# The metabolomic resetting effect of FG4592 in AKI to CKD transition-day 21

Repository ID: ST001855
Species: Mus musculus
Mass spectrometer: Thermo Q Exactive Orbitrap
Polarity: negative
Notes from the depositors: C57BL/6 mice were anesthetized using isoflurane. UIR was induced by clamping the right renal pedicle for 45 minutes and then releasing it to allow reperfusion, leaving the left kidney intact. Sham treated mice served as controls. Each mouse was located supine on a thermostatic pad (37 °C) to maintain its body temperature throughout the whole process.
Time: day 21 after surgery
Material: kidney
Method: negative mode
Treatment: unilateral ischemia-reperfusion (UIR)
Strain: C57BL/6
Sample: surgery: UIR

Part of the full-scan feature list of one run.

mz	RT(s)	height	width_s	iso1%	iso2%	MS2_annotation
371.967	473	9.9e5	4	8	100
358.970	473	9.6e5	4	9	10
187.006	474	2.4e6	5	8	4	C7H7O4S-
268.156	474	1.4e6	4	15	-
103.039	476	2.1e6	5	-	-
89.023	479	2.3e6	10	-	-
103.039	481	2.2e6	2	-	-
134.894	482	9.2e5	2	-	-
226.874	482	1.1e6	6	3	94
130.086	483	1.7e6	22	-	-
103.039	484	2.2e6	4	-	-
103.039	487	2.2e6	5	-	-
103.039	491	2.1e6	3	-	-
130.086	493	1.7e6	2	-	-
134.893	493	1.3e6	3	-	-
103.039	493	2.1e6	4	-	-	C4H7O3-
116.927	493	9.1e5	5	-	-
149.993	496	3.1e6	25	-	-
128.034	496	2.3e6	9	-	-	C5H6NO3-
134.893	496	1.4e6	2	-	-
103.039	497	2.1e6	1	-	-	C4H7O3-
103.039	499	2.2e6	3	-	-	C4H7O3-
130.086	499	1.7e6	10	-	-
134.893	501	1.4e6	6	-	-
116.927	501	9.2e5	8	-	-
89.023	501	2.4e6	5	-	-
103.039	501	2.2e6	5	-	-
121.028	503	9.3e5	2	8	-
89.023	504	2.3e6	2	-	-
149.993	506	3.0e6	8	-	-
134.893	506	1.4e6	2	-	-
130.086	509	1.8e6	6	-	-
134.893	509	1.4e6	4	-	-
103.039	512	2.2e6	8	-	-
103.039	518	2.1e6	2	-	-	C4H7O3-
89.023	519	2.3e6	3	-	-
134.893	519	1.5e6	11	-	-
89.023	521	2.1e6	7	-	-
116.927	524	1.0e6	21	-	-
89.023	526	2.1e6	2	-	-
134.893	526	1.5e6	10	-	-
149.993	527	3.2e6	20	-	-
116.927	530	9.2e5	4	-	-
341.074	530	1.5e6	5	13	32
305.097	531	2.3e6	4	13	-
351.103	531	1.9e6	4	13	-
432.224	531	9.8e5	16	25	4
191.068	531	9.7e5	4	7	-
369.229	532	4.9e6	15	22	3	6-keto-PGF1a, C20H34O6 [M-H]-
174.955	534	9.1e5	22	-	-
130.086	536	1.7e6	14	-	-
89.023	536	2.3e6	5	-	-
149.993	539	2.9e6	8	-	-
149.993	541	2.9e6	7	-	-
89.023	541	2.1e6	9	-	-
116.927	541	9.1e5	9	-	-
134.893	543	1.2e6	3	-	-
116.927	544	9.5e5	4	-	-
134.893	546	1.4e6	4	-	-
321.044	548	2.9e6	5	16	5	C15H13O6S-
134.893	551	1.6e6	5	-	-
149.993	553	3.0e6	7	-	-
89.023	554	2.2e6	15	-	-
134.893	559	1.8e6	12	-	-
134.893	565	2.0e6	2	-	-
89.023	567	2.0e6	8	-	-
130.086	567	1.8e6	17	-	-	C6H12NO2-
134.893	568	2.1e6	5	-	-
141.922	571	9.5e5	3	-	-
134.893	577	2.2e6	12	-	-
141.922	577	1.0e6	9	-	-
89.023	578	1.9e6	3	-	-
89.023	582	2.1e6	8	-	-
130.086	584	1.8e6	16	-	-	C6H12NO2-
149.993	584	3.3e6	32	-	-
134.893	584	2.4e6	4	-	-
141.922	584	1.0e6	3	-	-
141.922	586	1.0e6	5	-	-
89.023	588	2.0e6	7	-	-
149.993	590	3.2e6	15	-	-
144.044	590	9.3e5	2	-	-
144.044	592	1.2e6	2	-	-
134.893	592	1.6e6	7	-	-
141.922	593	1.1e6	6	-	-
89.023	598	2.1e6	7	-	-
130.086	598	1.8e6	15	-	-	C6H12NO2-
134.893	604	9.4e5	8	-	-
128.034	604	2.5e6	128	-	-	C5H6NO3-
353.234	605	2.1e6	8	21	-
89.023	605	1.8e6	3	-	-
164.071	609	1.1e6	77	-	-	Phenylalanine, C9H11NO2 [M-H]-
141.922	611	1.1e6	14	-	-
351.218	612	1.0e6	10	21	2
149.993	613	3.2e6	15	-	-
134.893	613	2.2e6	4	-	-
141.922	614	1.2e6	4	-	-
134.893	615	2.5e6	2	-	-
89.023	615	1.9e6	10	-	-
138.018	615	9.8e5	4	5	-
134.893	617	2.7e6	5	-	-
